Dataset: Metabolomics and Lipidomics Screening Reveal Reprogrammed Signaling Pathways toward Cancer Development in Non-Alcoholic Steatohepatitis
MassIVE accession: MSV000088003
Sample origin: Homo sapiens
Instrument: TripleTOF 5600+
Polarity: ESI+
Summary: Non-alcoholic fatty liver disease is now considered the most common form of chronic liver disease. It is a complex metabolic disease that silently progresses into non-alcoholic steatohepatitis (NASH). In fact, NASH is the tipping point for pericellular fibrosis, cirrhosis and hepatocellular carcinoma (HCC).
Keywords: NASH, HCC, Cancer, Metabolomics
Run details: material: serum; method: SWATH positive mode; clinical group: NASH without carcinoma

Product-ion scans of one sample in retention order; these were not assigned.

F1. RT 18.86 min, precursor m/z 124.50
58.064  569; 59.048  412; 59.071  116; 65.037  274; 72.080  148; 73.065  98; 77.037  141; 109.010  93; 115.050  96; 117.059  141; 118.085  1000; 119.088  124; 121.030  148; 121.080  130

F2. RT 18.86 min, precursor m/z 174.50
77.036  167; 102.091  128; 105.032  219; 105.068  150; 135.043  225; 135.102  166; 149.024  491; 150.031  126; 152.148  138; 158.096  148; 158.154  1000; 161.097  212; 162.113  220; 163.073  139

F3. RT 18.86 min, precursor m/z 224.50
93.069  224; 133.096  167; 149.023  1000; 155.081  167; 159.065  230; 161.096  248; 165.058  151; 173.081  177; 193.124  178; 205.160  719; 209.147  166; 217.106  247; 219.175  184; 220.180  235

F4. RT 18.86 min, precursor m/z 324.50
91.056  92; 105.034  161; 112.897  129; 131.083  112; 147.080  229; 163.077  1000; 164.077  97; 303.235  104; 304.302  292; 307.250  100; 309.186  82; 311.259  96; 313.235  120; 317.118  88

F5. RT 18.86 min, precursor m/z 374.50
101.094  55; 105.032  130; 149.024  90; 163.075  1000; 164.079  199; 199.072  355; 299.161  460; 300.164  74; 301.252  50; 329.247  103; 343.152  62; 347.257  108; 355.288  54; 365.137  149

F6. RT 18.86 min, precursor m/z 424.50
199.072  275; 299.164  345; 385.311  276; 399.250  1000; 400.255  548; 400.341  558; 401.324  363; 403.224  426; 403.324  246; 408.291  230; 409.301  243; 411.250  392; 417.305  246; 421.232  828

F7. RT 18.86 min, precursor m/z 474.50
184.074  382; 249.186  376; 341.018  703; 401.310  405; 417.301  604; 419.313  617; 437.327  515; 445.121  615; 445.328  1000; 447.343  518; 457.294  790; 459.310  478; 461.327  704; 463.340  904

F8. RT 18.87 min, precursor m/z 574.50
551.369  317; 553.342  429; 554.348  237; 555.353  362; 557.374  381; 559.396  252; 560.336  490; 561.322  338; 562.330  239; 563.335  665; 564.335  329; 569.322  1000; 570.339  368; 571.339  679

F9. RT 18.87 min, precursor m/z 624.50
355.069  743; 429.333  442; 605.347  431; 607.355  397; 610.183  1000; 611.179  756; 612.174  486; 613.181  293; 615.436  330; 616.171  888; 617.179  322; 619.482  350; 620.430  751; 621.437  373

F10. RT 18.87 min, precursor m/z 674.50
341.015  158; 429.083  165; 543.185  241; 599.250  334; 616.172  310; 617.178  175; 655.311  1000; 656.319  521; 659.372  225; 661.338  164; 664.450  274; 665.403  147; 665.454  165; 666.420  185

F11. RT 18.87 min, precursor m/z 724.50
184.073  1000; 227.201  180; 703.560  192; 708.369  173; 708.472  263; 709.436  194; 709.491  187; 716.524  228; 717.388  194; 717.556  195; 718.450  229; 718.542  229; 719.408  194; 721.401  174

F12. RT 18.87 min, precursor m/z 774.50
184.072  447; 437.203  55; 737.447  69; 758.568  1000; 759.573  523; 760.577  335; 761.585  131; 763.420  53

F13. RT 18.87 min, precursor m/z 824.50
184.072  758; 421.232  441; 437.204  815; 806.564  1000; 807.443  958; 807.580  318; 808.455  324; 808.578  808; 809.584  429; 810.600  938; 811.625  518; 820.513  734; 821.539  393; 822.531  762

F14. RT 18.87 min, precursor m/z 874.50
586.493  189; 604.456  210; 618.444  204; 796.490  242; 851.473  1000; 852.482  792; 853.478  458; 857.550  208; 861.480  272; 862.511  355; 864.500  219; 864.570  261; 871.516  199; 872.869  188

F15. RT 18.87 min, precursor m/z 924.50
437.200  462; 750.346  432; 766.327  564; 796.531  448; 810.337  446; 828.246  452; 868.238  559; 906.259  1000; 909.253  735; 916.458  665; 918.546  478; 920.594  429; 921.995  719; 922.596  791

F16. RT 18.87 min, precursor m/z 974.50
555.229  865; 620.451  625; 796.534  579; 916.164  592; 953.682  638; 956.422  846; 957.565  778; 962.617  637; 963.600  568; 964.126  566; 964.620  779; 965.067  566; 966.705  680; 971.390  1000

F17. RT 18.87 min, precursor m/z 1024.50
543.229  277; 742.917  321; 796.515  499; 814.290  280; 820.532  426; 958.152  304; 999.535  376; 1001.238  746; 1004.398  561; 1008.858  375; 1010.656  283; 1011.590  1000; 1017.443  313; 1020.328  377

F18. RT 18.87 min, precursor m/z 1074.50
547.341  360; 942.180  451; 1051.490  951; 1052.653  499; 1053.364  399; 1053.442  499; 1053.627  399; 1054.675  400; 1056.790  1000; 1061.542  453; 1065.593  380; 1066.776  733; 1069.000  407; 1070.477  583

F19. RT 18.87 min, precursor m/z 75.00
53.002  138; 53.039  51; 58.031  52; 58.873  52; 59.048  1000; 60.051  102; 60.080  102; 61.028  131; 69.044  117; 70.063  78; 72.080  52

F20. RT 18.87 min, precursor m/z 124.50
55.055  113; 58.066  659; 59.049  417; 59.073  175; 65.040  170; 72.082  158; 73.065  111; 77.040  150; 91.054  138; 114.093  95; 118.086  1000; 119.089  77; 121.029  123; 122.092  127

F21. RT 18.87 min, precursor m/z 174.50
73.066  98; 77.039  132; 102.094  144; 105.036  279; 107.052  120; 133.067  100; 135.044  213; 149.025  376; 158.096  181; 158.153  1000; 159.155  139; 162.116  190; 163.076  129; 169.089  122

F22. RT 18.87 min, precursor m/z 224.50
77.039  216; 79.054  261; 91.054  313; 95.087  196; 105.071  218; 129.068  225; 149.024  961; 159.066  300; 165.058  255; 177.054  198; 205.159  1000; 207.173  254; 219.176  310; 220.182  363

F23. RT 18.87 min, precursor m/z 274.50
149.023  1000; 150.026  141; 205.086  49; 256.298  78; 270.309  42

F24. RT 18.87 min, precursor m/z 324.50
91.056  106; 105.035  224; 112.896  99; 131.085  83; 147.078  235; 163.074  1000; 164.077  84; 279.231  71; 303.228  76; 304.295  328; 305.249  95; 313.235  139; 317.110  69; 317.206  94

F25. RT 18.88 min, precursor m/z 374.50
105.032  120; 149.022  99; 163.074  1000; 164.077  139; 199.072  532; 257.073  91; 299.160  812; 300.165  167; 301.249  106; 329.245  322; 343.153  132; 347.255  246; 355.276  216; 365.136  301

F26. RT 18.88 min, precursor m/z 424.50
199.073  325; 299.159  479; 385.304  235; 399.247  1000; 400.247  609; 400.340  705; 401.285  364; 401.343  357; 403.225  394; 403.323  246; 407.298  326; 409.286  299; 417.284  295; 421.228  787

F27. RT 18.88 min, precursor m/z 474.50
184.074  562; 341.018  998; 401.303  663; 419.315  767; 429.092  602; 437.326  576; 443.320  644; 445.119  791; 445.329  1000; 457.296  792; 459.303  970; 461.325  967; 463.339  864; 465.351  604

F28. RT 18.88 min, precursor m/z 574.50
551.389  235; 552.386  227; 553.348  505; 557.377  281; 559.471  241; 561.327  361; 562.329  316; 563.329  487; 564.334  238; 565.336  290; 567.353  283; 569.326  1000; 570.334  246; 571.347  408

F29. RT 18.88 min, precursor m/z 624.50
355.068  706; 429.335  407; 605.345  350; 609.333  327; 610.187  1000; 611.185  712; 612.176  608; 613.190  279; 615.426  299; 616.174  612; 619.477  431; 620.424  688; 621.416  306; 622.399  279

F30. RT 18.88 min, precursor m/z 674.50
341.019  121; 429.094  146; 599.252  124; 616.172  255; 652.438  114; 655.319  1000; 656.321  345; 657.335  199; 659.398  119; 660.432  115; 661.356  408; 663.407  245; 664.452  257; 665.431  179
